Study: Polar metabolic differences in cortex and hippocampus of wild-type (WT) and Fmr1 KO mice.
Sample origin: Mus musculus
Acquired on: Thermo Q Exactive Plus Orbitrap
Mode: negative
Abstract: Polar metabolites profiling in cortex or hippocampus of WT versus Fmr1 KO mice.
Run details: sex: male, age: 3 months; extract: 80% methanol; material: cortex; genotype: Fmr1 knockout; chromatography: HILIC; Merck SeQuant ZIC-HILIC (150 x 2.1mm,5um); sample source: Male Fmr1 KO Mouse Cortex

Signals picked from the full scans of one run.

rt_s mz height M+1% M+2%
541 536.096 1.8e5 - -
541 174.080 1.7e5 - -
541 335.003 1.6e5 - -
541 336.999 1.3e5 - -
541 635.157 6.6e4 - -
542 173.999 2.1e5 - -
542 78.956 9.9e4 - -
542 399.119 8.1e4 - -
542 630.112 7.6e4 - -
542 252.018 7.5e4 - -
542 303.537 5.8e4 - -
542 296.021 4.9e4 - -
542 559.068 7.2e4 22 -
542 329.048 3.6e4 - -
543 131.081 3.4e5 - -
543 290.968 1.5e5 - -
543 132.078 1.3e5 - -
543 169.061 8.6e4 - -
543 231.016 8.4e4 - -
543 254.034 7.6e4 - -
543 282.038 5.7e4 - -
543 419.053 5.3e4 - -
544 329.060 2.4e5 - -
544 462.102 8.0e4 - -
544 612.115 6.6e4 - -
544 623.053 5.6e4 - -
545 174.018 3.3e5 - -
545 404.060 1.7e5 10 -
545 322.983 1.4e5 - -
545 424.972 4.2e4 - -
545 588.075 4.0e4 - -
545 229.998 4.0e4 - -
545 574.094 3.8e4 - -
546 174.087 1.9e5 - -
546 504.078 1.7e5 17 -
546 159.065 1.5e5 - -
546 447.991 1.2e5 - -
546 656.042 6.9e4 - -
546 260.078 6.7e4 - -
546 287.038 6.4e4 - -
